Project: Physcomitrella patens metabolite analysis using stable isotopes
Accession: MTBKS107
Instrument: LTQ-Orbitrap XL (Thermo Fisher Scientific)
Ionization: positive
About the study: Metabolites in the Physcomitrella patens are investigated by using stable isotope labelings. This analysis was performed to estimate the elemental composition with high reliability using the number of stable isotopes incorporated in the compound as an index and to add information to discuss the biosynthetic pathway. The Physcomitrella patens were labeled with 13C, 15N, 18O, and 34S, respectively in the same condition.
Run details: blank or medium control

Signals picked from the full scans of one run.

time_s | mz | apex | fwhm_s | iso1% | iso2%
3012 | 811.632 | 1.3e4 | 103 | - | -
3012 | 576.375 | 1.0e4 | 17 | - | -
3012 | 424.364 | 6.6e3 | 29 | - | -
3015 | 712.492 | 2.4e4 | 206 | 41 | -
3015 | 702.537 | 1.8e4 | 31 | - | -
3015 | 556.443 | 1.6e4 | 14 | - | -
3015 | 328.285 | 1.2e4 | 43 | - | -
3020 | 297.083 | 6.2e4 | 14 | - | -
3020 | 446.120 | 2.8e4 | 14 | - | -
3020 | 298.083 | 1.3e4 | 14 | - | -
3020 | 281.052 | 8.9e3 | 14 | - | -
3020 | 224.064 | 8.1e3 | 14 | - | -
3020 | 149.045 | 8.0e3 | 11 | - | -
3020 | 494.174 | 6.4e3 | 11 | - | -
3020 | 241.075 | 6.1e3 | 17 | - | -
3020 | 299.080 | 5.4e3 | 11 | - | -
3023 | 372.101 | 1.9e4 | 17 | - | -
3023 | 167.056 | 1.8e4 | 14 | - | -
3023 | 355.071 | 6.4e3 | 17 | - | -
3023 | 701.477 | 5.3e3 | 228 | - | -
3029 | 512.417 | 1.6e4 | 14 | - | -
3032 | 628.196 | 1.5e4 | 40 | 39 | -
3035 | 282.280 | 5.5e3 | 66 | - | -
3040 | 1081.612 | 1.6e4 | 28 | - | -
3040 | 468.390 | 1.5e4 | 14 | - | -
3040 | 1101.718 | 1.3e4 | 31 | - | -
3040 | 834.616 | 5.2e3 | 45 | - | -
3043 | 734.498 | 5.2e3 | 82 | 53 | -
3046 | 431.353 | 8.8e3 | 60 | - | -
3046 | 684.542 | 5.7e3 | 93 | - | -
3049 | 424.364 | 9.9e3 | 17 | - | -
3058 | 939.603 | 1.1e4 | 51 | 50 | -
3058 | 422.349 | 1.0e4 | 178 | - | -
3058 | 790.590 | 7.2e3 | 57 | - | -
3058 | 496.386 | 6.9e3 | 48 | - | -
3063 | 344.317 | 3.9e4 | 17 | 23 | -
3063 | 1123.650 | 1.6e4 | 122 | - | -
3063 | 1100.714 | 1.1e4 | 34 | - | -
3063 | 590.391 | 7.5e3 | 23 | - | -
3063 | 380.338 | 6.6e3 | 17 | - | -
3063 | 452.359 | 4.9e3 | 48 | - | -
3066 | 713.577 | 5.7e3 | 246 | 56 | -
3069 | 742.197 | 3.8e4 | 447 | - | -
3069 | 936.655 | 1.5e4 | 48 | - | -
3069 | 744.194 | 1.2e4 | 212 | 42 | -
3069 | 746.564 | 1.2e4 | 28 | - | -
3069 | 792.629 | 5.7e3 | 82 | - | -
3069 | 776.263 | 5.7e3 | 59 | - | -
3069 | 776.198 | 5.4e3 | 22 | - | -
3069 | 336.312 | 5.1e3 | 17 | - | -
3069 | 798.611 | 5.0e3 | 59 | 74 | -
3069 | 1075.935 | 4.7e3 | 99 | - | -
3074 | 549.329 | 4.9e3 | 128 | - | -
3080 | 684.259 | 5.0e4 | 168 | - | -
3080 | 686.255 | 1.3e4 | 162 | - | -
3080 | 610.578 | 9.4e3 | 102 | 55 | -
3080 | 703.541 | 6.4e3 | 31 | - | -
3083 | 407.280 | 4.8e3 | 14 | 44 | -
3086 | 743.193 | 2.5e4 | 297 | - | -
3086 | 336.327 | 1.8e4 | 28 | - | -
3086 | 811.645 | 1.6e4 | 179 | 13 | -
3086 | 812.636 | 7.9e3 | 102 | - | -
3086 | 461.331 | 7.4e3 | 136 | - | -
3088 | 1048.907 | 6.7e3 | 82 | - | -
3094 | 742.584 | 4.8e4 | 42 | 43 | 10
3094 | 658.511 | 2.8e4 | 51 | 33 | -
3094 | 604.407 | 8.2e3 | 23 | 32 | -
3094 | 927.267 | 4.9e3 | 90 | - | -
3094 | 1011.677 | 4.8e3 | 99 | - | -
3097 | 352.322 | 2.8e4 | 20 | 20 | -
3097 | 1007.725 | 2.1e4 | 88 | 39 | -
3097 | 715.592 | 1.4e4 | 227 | - | -
3097 | 680.482 | 6.6e3 | 116 | - | -
3097 | 228.196 | 4.9e3 | 20 | - | -
3097 | 777.207 | 4.7e3 | 45 | - | -
3102 | 614.485 | 4.3e4 | 51 | 31 | -
3102 | 642.212 | 4.9e3 | 26 | - | -
3105 | 628.196 | 3.7e4 | 28 | 42 | 28
3105 | 1090.636 | 2.5e4 | 79 | 122 | -
3105 | 685.259 | 2.0e4 | 168 | - | -
3105 | 1000.289 | 1.1e4 | 335 | - | -
3105 | 782.225 | 5.8e3 | 130 | - | -
3111 | 775.625 | 4.9e3 | 139 | - | -
3114 | 776.207 | 9.1e3 | 79 | - | -
3114 | 718.425 | 5.6e3 | 151 | 47 | -
3114 | 910.648 | 5.3e3 | 48 | 60 | -
3114 | 172.116 | 5.1e3 | 20 | - | -
3114 | 778.201 | 4.7e3 | 86 | - | -
3117 | 570.459 | 5.1e4 | 48 | 30 | 6
3117 | 415.044 | 1.5e4 | 31 | - | -
3117 | 353.122 | 7.3e3 | 17 | - | -
3117 | 767.158 | 5.2e3 | 14 | - | -
3120 | 773.616 | 5.0e4 | 168 | - | -
3120 | 1220.348 | 4.9e4 | 345 | - | -
3120 | 1006.721 | 4.0e4 | 85 | - | -
3120 | 388.315 | 2.1e4 | 151 | - | -
3120 | 727.629 | 1.8e4 | 90 | 46 | -
3120 | 1073.311 | 1.6e4 | 145 | - | -
3120 | 1147.330 | 1.4e4 | 134 | - | -
3120 | 791.627 | 1.3e4 | 62 | - | -
3120 | 1225.345 | 1.1e4 | 134 | 46 | -
3120 | 674.595 | 8.2e3 | 181 | 48 | -
3120 | 716.595 | 7.9e3 | 168 | - | -
3120 | 1047.904 | 7.9e3 | 168 | - | -
3120 | 439.383 | 6.9e3 | 49 | - | -
3120 | 687.256 | 6.7e3 | 93 | - | -
3120 | 775.610 | 6.0e3 | 76 | - | -
3120 | 417.042 | 6.0e3 | 28 | - | -
3120 | 239.149 | 5.3e3 | 46 | - | -
3120 | 873.724 | 5.2e3 | 125 | - | -
3120 | 197.691 | 5.1e3 | 91 | - | -
3120 | 648.364 | 4.8e3 | 70 | - | -
3122 | 376.319 | 6.3e3 | 20 | - | -
3125 | 776.262 | 7.2e3 | 65 | - | -
3128 | 526.433 | 5.0e4 | 51 | 27 | -
3131 | 394.354 | 1.7e4 | 52 | 19 | -
3131 | 1074.309 | 9.8e3 | 165 | 74 | 36
3131 | 531.388 | 8.0e3 | 14 | - | -
3131 | 377.327 | 4.7e3 | 54 | - | -
3134 | 1221.349 | 5.0e4 | 348 | - | -
3134 | 866.463 | 4.3e4 | 240 | - | -
3134 | 1223.347 | 3.0e4 | 317 | - | -
3134 | 998.291 | 1.6e4 | 143 | - | -
3134 | 496.422 | 1.6e4 | 57 | 19 | -
3134 | 1072.310 | 1.3e4 | 168 | - | -
3134 | 431.353 | 1.2e4 | 31 | - | -
3134 | 1297.366 | 1.1e4 | 314 | 61 | -
3134 | 1148.328 | 9.7e3 | 137 | 74 | 42
3134 | 672.506 | 8.9e3 | 63 | 37 | -
3134 | 688.502 | 8.6e3 | 77 | 31 | -
3134 | 872.720 | 8.5e3 | 125 | - | -
3134 | 940.482 | 8.0e3 | 161 | 72 | 50
3134 | 792.443 | 7.4e3 | 137 | 55 | -
3134 | 487.362 | 6.9e3 | 20 | - | -
3134 | 776.271 | 6.3e3 | 31 | - | -
3134 | 657.568 | 6.1e3 | 174 | 36 | -
3134 | 808.704 | 5.2e3 | 309 | 59 | -
3134 | 556.495 | 4.7e3 | 133 | - | -
3136 | 482.406 | 4.3e4 | 48 | 26 | -
3136 | 868.460 | 1.1e4 | 146 | - | -
3136 | 350.327 | 7.8e3 | 52 | - | -
3151 | 1222.347 | 4.5e4 | 348 | - | -
3151 | 438.380 | 3.5e4 | 51 | - | -
3151 | 867.464 | 3.2e4 | 193 | - | -
3151 | 443.335 | 2.3e4 | 12 | 23 | -
3151 | 1224.345 | 1.8e4 | 351 | - | -
3151 | 452.396 | 1.7e4 | 40 | 23 | -
3151 | 1294.367 | 1.6e4 | 314 | - | -
3151 | 999.291 | 1.4e4 | 163 | - | -
3151 | 1146.329 | 1.3e4 | 160 | - | -
3151 | 927.254 | 9.4e3 | 95 | 66 | -
3151 | 604.407 | 9.2e3 | 20 | 22 | -
3151 | 693.456 | 7.3e3 | 49 | - | -
3151 | 934.809 | 6.5e3 | 240 | - | -
3151 | 466.411 | 5.7e3 | 40 | - | -
3151 | 588.448 | 5.7e3 | 63 | - | -
3151 | 618.422 | 5.0e3 | 23 | - | -
3160 | 1190.689 | 9.9e3 | 61 | 152 | -
3162 | 408.369 | 1.3e4 | 29 | 20 | -
3162 | 399.309 | 9.1e3 | 26 | - | -
3162 | 436.307 | 4.7e3 | 14 | - | -
3168 | 364.343 | 6.7e3 | 52 | - | -
3171 | 355.283 | 7.2e3 | 38 | - | -
3171 | 786.574 | 6.3e3 | 43 | 43 | -
3180 | 1163.343 | 5.9e3 | 193 | - | -
3180 | 954.497 | 4.7e3 | 249 | 72 | -
3183 | 1161.345 | 9.3e3 | 263 | - | -
3183 | 716.553 | 6.0e3 | 21 | - | -
3186 | 383.364 | 2.4e4 | 18 | 23 | -
3186 | 335.295 | 9.1e3 | 18 | 23 | -
3188 | 374.304 | 5.9e4 | 18 | 18 | -
3188 | 431.353 | 3.6e4 | 41 | 32 | -
3188 | 390.278 | 8.6e3 | 18 | - | -
3188 | 604.407 | 8.0e3 | 18 | - | -
3188 | 596.224 | 8.0e3 | 21 | 24 | 30
3188 | 397.380 | 7.8e3 | 18 | - | -
3188 | 476.411 | 6.8e3 | 38 | - | -
3188 | 793.509 | 5.0e3 | 26 | - | -
3191 | 672.527 | 9.3e3 | 38 | - | -
3197 | 519.140 | 5.4e4 | 15 | 30 | 23
3197 | 223.064 | 4.0e4 | 15 | - | -
3197 | 297.083 | 2.6e4 | 15 | 17 | 11
3197 | 355.071 | 1.5e4 | 15 | - | -
3197 | 582.209 | 1.2e4 | 15 | 31 | -
3197 | 559.133 | 1.2e4 | 15 | - | -
3197 | 224.064 | 5.6e3 | 12 | - | -
3200 | 503.109 | 7.4e3 | 23 | - | -
3203 | 453.335 | 1.6e4 | 38 | 27 | -
3203 | 628.501 | 1.4e4 | 59 | 34 | -
3203 | 462.395 | 1.1e4 | 38 | 28 | -
3209 | 941.269 | 5.1e3 | 123 | 94 | 48
3209 | 496.473 | 5.1e3 | 102 | 40 | -
3215 | 584.474 | 1.5e4 | 65 | 33 | -
3230 | 540.448 | 1.9e4 | 65 | 29 | -
3230 | 742.584 | 9.7e3 | 41 | 40 | -
3230 | 1088.324 | 8.2e3 | 141 | - | -
3230 | 554.464 | 6.7e3 | 47 | - | -
3230 | 1249.380 | 5.1e3 | 166 | 106 | -
3236 | 510.437 | 7.1e3 | 41 | 29 | -
3236 | 501.377 | 4.7e3 | 71 | - | -
